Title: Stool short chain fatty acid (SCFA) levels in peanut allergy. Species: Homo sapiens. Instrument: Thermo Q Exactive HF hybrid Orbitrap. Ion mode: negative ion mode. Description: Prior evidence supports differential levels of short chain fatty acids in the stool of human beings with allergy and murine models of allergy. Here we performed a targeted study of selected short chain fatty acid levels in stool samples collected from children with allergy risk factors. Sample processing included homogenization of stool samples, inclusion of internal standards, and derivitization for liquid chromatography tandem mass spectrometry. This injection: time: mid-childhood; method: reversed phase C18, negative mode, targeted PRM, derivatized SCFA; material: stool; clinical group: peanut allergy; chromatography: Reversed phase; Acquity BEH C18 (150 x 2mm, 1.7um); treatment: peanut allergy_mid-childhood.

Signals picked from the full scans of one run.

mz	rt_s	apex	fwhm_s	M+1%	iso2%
294.9826	530	5.2e4	33	-	-
197.8077	530	2.7e4	60	-	-
231.0063	533	6.4e4	25	-	-
228.9907	534	1.2e5	29	-	-
274.9966	535	3.7e4	37	-	-
401.1223	535	6.2e4	3	20	-
293.0072	537	1.3e5	31	-	-
215.1289	537	2.1e5	4	12	-
171.8313	538	5.7e4	27	-	-
266.1152	538	1.5e5	3	13	-
347.2446	543	3.5e4	3	21	-
245.1608	546	5.2e5	3	13	-
244.1546	547	6.7e4	4	-	-
281.1378	547	3.4e4	3	-	-
171.9802	547	1.8e5	3	7	34
442.1491	547	4.0e4	3	22	-
247.0013	547	1.4e5	34	-	-
236.1042	550	1.9e6	4	12	1
183.0043	550	1.6e5	4	7	-
299.1002	550	5.7e4	3	13	-
272.0813	551	1.1e5	3	-	-
274.0784	551	3.1e4	4	-	-
257.8196	551	3.8e4	59	-	-
232.7642	552	3.7e4	11	-	-
230.7664	552	3.0e4	5	-	-
237.0357	553	3.2e4	59	-	-
372.0233	553	2.8e4	5	-	-
458.0716	554	1.5e5	4	16	-
347.0863	554	8.7e4	5	-	-
370.0261	554	6.1e4	5	-	-
307.0512	554	5.7e4	3	-	-
352.0808	554	5.3e4	4	-	-
333.1773	554	4.8e4	3	-	-
380.0551	554	3.9e4	4	-	-
329.1935	554	3.5e4	3	-	-
309.1543	554	3.5e4	5	-	-
354.0790	554	3.3e4	2	-	-
283.0217	554	3.3e4	4	-	-
284.1319	554	3.2e4	4	-	-
254.9898	554	3.2e4	4	-	-
245.1606	554	9.7e7	4	12	-
281.1377	554	8.5e6	3	12	30
308.1568	554	1.9e6	4	13	1
246.1586	554	1.1e6	4	9	9
491.3295	554	8.1e5	3	23	3
359.1543	554	3.1e5	4	16	-
313.1487	554	3.1e5	4	16	-
390.0840	554	2.0e5	3	14	-
279.1252	554	1.5e5	4	-	-
343.0600	554	8.7e4	4	-	-
343.1380	554	8.1e4	3	-	-
343.1286	554	7.9e4	5	-	-
335.1930	554	6.0e4	4	-	-
349.0819	554	4.4e4	3	-	-
487.1794	554	3.1e4	4	-	-
244.1548	555	1.3e7	4	-	-
291.1666	555	1.9e6	4	14	-
280.1315	555	1.0e6	4	-	-
242.1769	555	4.0e5	4	13	-
342.0518	555	3.9e5	5	9	86
282.1286	555	3.7e5	3	-	-
290.1604	555	2.8e5	4	-	-
490.3232	555	2.6e5	3	-	-
363.0973	555	2.0e5	4	-	-
282.1350	555	8.4e4	3	-	-
223.0200	555	6.1e4	85	-	-
489.3171	555	4.8e4	3	-	-
307.0030	555	3.5e4	14	-	-
335.0143	555	3.2e4	4	-	-
243.1486	555	1.7e6	4	-	-
307.1505	555	2.6e5	4	-	-
326.9891	555	8.1e4	51	-	-
312.1424	555	5.2e4	4	-	-
333.0186	555	5.0e4	6	-	-
345.0576	555	5.0e4	5	-	-
343.0431	555	4.7e4	5	-	-
337.0137	555	3.4e4	18	-	-
362.0912	555	3.3e4	4	-	-
335.0342	555	3.0e4	3	-	-
242.1424	555	2.4e5	4	-	-
346.0470	555	6.6e4	5	-	-
368.9998	555	4.9e4	11	-	-
337.0578	555	3.8e4	4	-	-
241.1361	555	3.3e4	1	-	-
325.0134	555	3.3e4	17	-	-
341.0455	556	7.9e4	4	-	-
306.1443	556	4.4e4	4	-	-
358.1480	556	3.8e4	4	-	-
289.1541	556	3.2e4	3	-	-
320.9983	556	2.7e4	7	-	-
336.9937	556	3.5e4	23	-	-
272.0814	558	1.0e5	3	14	31
236.1043	558	1.9e6	3	12	1
299.1002	558	6.1e4	3	-	-
282.1100	559	3.0e4	3	-	-
205.8396	559	1.0e5	12	-	-
207.8367	560	9.6e4	13	-	-
209.8337	560	3.3e4	13	-	-
409.0912	561	4.3e4	3	20	-
171.8314	561	5.0e4	10	-	-
215.9302	561	3.0e4	3	-	-
255.8225	561	3.5e4	13	-	-
217.9282	561	2.8e4	3	-	-
167.8362	562	1.5e5	10	-	-
169.8332	562	1.4e5	10	-	-
367.0570	563	3.0e4	3	-	-
331.0804	563	2.1e5	3	14	-
257.8196	566	3.7e4	12	-	-
427.1016	566	4.1e4	3	22	-
300.0996	566	6.4e4	3	16	-
239.1914	568	4.2e4	1	-	-
333.0186	569	3.1e4	2	-	-
365.9853	569	2.7e4	6	-	-
353.1165	569	2.8e5	4	18	-
341.0486	569	1.2e5	4	-	-
297.1288	569	1.1e5	3	-	-
337.0223	569	9.5e4	4	-	-
329.1553	569	6.4e4	3	-	-
339.0198	569	6.1e4	4	-	-
337.0910	569	5.8e4	4	-	-
374.0174	569	5.5e4	3	-	-
383.0155	569	5.1e4	3	-	-
354.9843	569	3.1e4	5	-	-
257.0056	569	3.0e4	6	-	-
303.1167	569	2.8e4	3	-	-
239.1230	570	1.1e8	4	11	-
275.1002	570	8.8e6	4	13	32
285.1289	570	2.1e6	4	15	-
302.1191	570	1.8e6	4	13	2
240.1204	570	1.1e6	4	10	7
479.2540	570	1.0e6	3	20	2
336.0143	570	4.8e5	5	7	63
384.0462	570	2.1e5	3	12	-
357.0595	570	2.0e5	4	-	-
452.0338	570	1.3e5	4	-	-
337.1005	570	8.1e4	3	-	-
340.0093	570	6.6e4	5	-	-
346.0429	570	4.9e4	4	-	-
343.0441	570	4.6e4	4	-	-
274.0939	570	4.2e4	4	-	-
481.1419	570	2.9e4	4	-	-
196.1168	570	2.8e4	3	-	-
277.0147	570	2.8e4	3	-	-
307.1109	570	2.8e5	4	12	-
276.0972	570	9.7e4	4	-	-
226.9115	570	3.8e4	9	-	-
289.0124	570	3.3e4	42	-	-
278.0941	570	3.0e4	3	-	-
255.0265	571	6.6e4	43	-	-
476.2351	571	5.9e4	3	-	-
363.9887	571	5.1e4	5	-	-
327.1396	571	4.1e4	3	-	-
339.0288	571	2.8e4	5	-	-
236.1045	571	4.2e6	4	11	-
238.1172	571	4.8e5	4	-	-
272.0813	571	3.2e5	3	-	-
274.0785	571	1.0e5	3	-	-
358.9955	571	9.6e4	44	-	-
282.1101	571	6.7e4	4	-	-
278.9913	571	5.0e4	14	-	-
452.9239	571	3.8e4	4	-	-
299.1002	572	7.0e4	5	-	-
252.9243	572	5.5e4	3	-	-
240.0616	572	2.8e4	2	-	-
237.1015	572	4.1e4	3	-	-
232.9857	572	3.8e4	15	-	-
250.9270	573	8.4e4	3	-	-
256.0731	573	7.8e4	3	-	-
266.1312	573	4.3e4	3	-	-
329.2340	573	3.1e4	4	-	-
312.1369	574	4.0e4	3	-	-
171.8313	576	5.3e4	19	-	-
279.0078	578	9.6e4	13	8	-
307.0229	580	3.7e4	17	-	-
192.0412	584	6.7e4	3	-	-
248.9967	584	2.8e4	34	-	-
222.0521	586	1.1e5	3	10	-
471.2432	586	4.0e4	3	29	-
171.9802	588	3.6e5	3	6	33
246.9814	589	1.1e5	13	7	-
270.0890	591	1.3e6	3	15	1
306.0657	591	8.7e4	3	19	30
333.0848	591	6.5e4	3	18	-
223.0000	595	5.4e4	62	-	-
171.8313	596	4.7e4	12	-	-
265.1485	597	1.0e5	21	15	-
229.1447	598	5.1e4	3	-	-
340.8244	599	5.2e4	4	-	-
188.9513	600	7.9e4	13	-	-
338.8264	600	2.9e4	4	-	-
322.9983	600	2.7e4	9	-	-
190.9484	601	5.0e4	12	-	-
344.9797	602	3.4e4	6	-	-
171.8310	603	3.8e4	3	-	-
210.0963	604	4.9e4	5	-	-
443.0968	604	4.3e4	3	-	-
215.9302	604	3.5e4	3	-	-
217.9282	604	3.5e4	4	-	-
351.1246	604	5.5e4	3	24	-
305.1190	605	6.7e4	3	24	-
